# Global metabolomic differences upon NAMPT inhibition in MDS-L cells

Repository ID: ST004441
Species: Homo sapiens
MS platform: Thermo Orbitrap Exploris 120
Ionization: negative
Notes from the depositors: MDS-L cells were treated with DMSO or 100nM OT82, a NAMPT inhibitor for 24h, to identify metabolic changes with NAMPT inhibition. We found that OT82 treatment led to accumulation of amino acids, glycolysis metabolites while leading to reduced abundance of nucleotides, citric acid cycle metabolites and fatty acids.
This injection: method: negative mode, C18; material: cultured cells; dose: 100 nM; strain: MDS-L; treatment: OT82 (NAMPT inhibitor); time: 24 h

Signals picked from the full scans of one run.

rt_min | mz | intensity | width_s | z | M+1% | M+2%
2.92 | 80.965 | 3.0e4 | 1 | - | - | -
2.92 | 241.072 | 7.5e4 | 6 | - | - | -
2.92 | 698.973 | 3.1e4 | 3 | - | - | -
2.92 | 215.033 | 2.9e4 | 2 | - | - | -
2.93 | 365.342 | 1.3e5 | 6 | - | - | -
2.93 | 254.852 | 3.6e4 | 4 | - | - | -
2.93 | 116.949 | 3.2e4 | 11 | - | - | -
2.93 | 155.035 | 2.8e4 | 4 | - | - | -
2.93 | 701.539 | 3.1e4 | 2 | - | - | -
2.93 | 138.890 | 2.9e4 | 2 | - | - | -
2.94 | 521.387 | 4.1e4 | 4 | - | - | -
2.94 | 399.097 | 3.3e4 | 2 | - | - | -
2.94 | 367.270 | 7.4e4 | 13 | - | - | -
2.94 | 171.832 | 5.4e4 | 9 | - | - | -
2.94 | 116.895 | 3.4e4 | 6 | - | - | -
2.94 | 247.119 | 3.4e4 | 1 | - | - | -
2.94 | 207.012 | 3.3e4 | 2 | - | - | -
2.94 | 239.060 | 2.9e4 | 6 | - | - | -
2.95 | 538.377 | 4.0e4 | 3 | - | - | -
2.95 | 392.284 | 3.4e4 | 4 | - | - | -
2.95 | 291.145 | 3.3e4 | 1 | - | - | -
2.95 | 515.281 | 3.2e4 | 4 | - | - | -
2.95 | 393.313 | 2.9e4 | 2 | - | - | -
2.95 | 305.249 | 1.7e5 | 2 | - | - | -
2.95 | 219.087 | 3.8e4 | 2 | - | - | -
2.95 | 116.912 | 3.5e4 | 2 | - | - | -
2.96 | 816.576 | 5.7e4 | 15 | - | - | -
2.96 | 313.175 | 3.4e4 | 4 | - | - | -
2.96 | 369.267 | 3.2e4 | 6 | - | - | -
2.96 | 227.074 | 3.0e4 | 6 | - | - | -
2.96 | 331.264 | 2.5e5 | 2 | 1 | 28 | -
2.96 | 487.268 | 5.7e4 | 8 | - | - | -
2.96 | 183.066 | 4.1e4 | 6 | - | - | -
2.96 | 215.129 | 3.3e4 | 3 | - | - | -
2.96 | 162.866 | 3.2e4 | 4 | - | - | -
2.96 | 82.954 | 2.9e5 | 4 | - | - | -
2.96 | 136.862 | 8.8e4 | 4 | - | - | -
2.96 | 155.071 | 4.5e4 | 9 | - | - | -
2.97 | 321.211 | 7.0e4 | 6 | - | - | -
2.97 | 702.597 | 6.0e4 | 8 | - | - | -
2.97 | 704.569 | 5.4e4 | 4 | - | - | -
2.97 | 538.388 | 5.0e4 | 2 | - | - | -
2.97 | 246.106 | 3.4e4 | 5 | - | - | -
2.97 | 787.533 | 3.4e4 | 7 | - | - | -
2.97 | 169.087 | 3.4e4 | 6 | - | - | -
2.97 | 116.035 | 3.2e4 | 4 | - | - | -
2.97 | 116.909 | 2.9e4 | 7 | - | - | -
2.97 | 539.326 | 3.8e4 | 6 | - | - | -
2.97 | 158.912 | 3.3e4 | 1 | - | - | -
2.98 | 597.529 | 8.7e4 | 2 | - | - | -
2.98 | 124.002 | 6.0e4 | 14 | - | - | -
2.98 | 687.578 | 3.7e4 | 5 | - | - | -
2.98 | 134.047 | 3.1e4 | 4 | - | - | -
2.98 | 136.893 | 5.1e4 | 10 | - | - | -
2.98 | 612.385 | 3.8e4 | 10 | - | - | -
2.98 | 79.018 | 3.5e4 | 4 | - | - | -
2.99 | 840.576 | 4.8e4 | 22 | 1 | 50 | -
2.99 | 738.507 | 4.3e4 | 1 | - | - | -
2.99 | 883.534 | 4.0e4 | 4 | - | - | -
2.99 | 315.145 | 3.6e4 | 2 | - | - | -
2.99 | 212.999 | 3.2e4 | 3 | - | - | -
2.99 | 121.039 | 3.2e4 | 3 | - | - | -
2.99 | 571.325 | 3.7e4 | 6 | - | - | -
2.99 | 161.936 | 3.1e4 | 2 | - | - | -
2.99 | 116.952 | 3.0e4 | 6 | - | - | -
2.99 | 748.524 | 2.8e4 | 2 | - | - | -
3.00 | 764.523 | 4.8e4 | 13 | - | - | -
3.00 | 446.170 | 4.3e4 | 10 | - | - | -
3.00 | 248.973 | 4.3e4 | 6 | - | - | -
3.00 | 877.509 | 3.9e4 | 4 | - | - | -
3.00 | 269.212 | 3.4e4 | 9 | - | - | -
3.00 | 306.201 | 3.4e4 | 2 | - | - | -
3.00 | 211.061 | 3.2e4 | 2 | - | - | -
3.00 | 166.023 | 3.2e4 | 5 | - | - | -
3.00 | 366.222 | 4.7e4 | 9 | - | - | -
3.00 | 254.852 | 4.1e4 | 5 | - | - | -
3.01 | 312.299 | 8.8e4 | 2 | - | - | -
3.01 | 179.035 | 5.8e4 | 6 | - | - | -
3.01 | 285.098 | 5.5e4 | 15 | - | - | -
3.01 | 678.553 | 5.5e4 | 15 | - | - | -
3.01 | 269.103 | 5.2e4 | 2 | - | - | -
3.01 | 331.140 | 4.3e4 | 6 | - | - | -
3.01 | 116.964 | 3.5e4 | 5 | - | - | -
3.01 | 229.145 | 3.5e4 | 9 | - | - | -
3.01 | 804.576 | 3.2e4 | 5 | - | - | -
3.01 | 395.293 | 3.1e4 | 5 | - | - | -
3.01 | 116.895 | 2.9e4 | 2 | - | - | -
3.01 | 285.134 | 2.9e4 | 3 | - | - | -
3.01 | 729.625 | 2.9e4 | 2 | - | - | -
3.01 | 136.863 | 2.6e5 | 8 | - | - | -
3.01 | 311.296 | 2.1e5 | 4 | - | - | -
3.01 | 116.963 | 5.4e4 | 8 | - | - | -
3.01 | 473.283 | 4.9e4 | 3 | - | - | -
3.01 | 185.045 | 4.4e4 | 3 | - | - | -
3.01 | 146.962 | 4.3e4 | 22 | - | - | -
3.01 | 223.798 | 3.3e4 | 3 | - | - | -
3.01 | 171.048 | 3.3e4 | 3 | - | - | -
3.01 | 85.004 | 5.8e4 | 6 | - | - | -
3.01 | 641.591 | 4.6e4 | 4 | - | - | -
3.01 | 184.916 | 4.1e4 | 5 | - | - | -
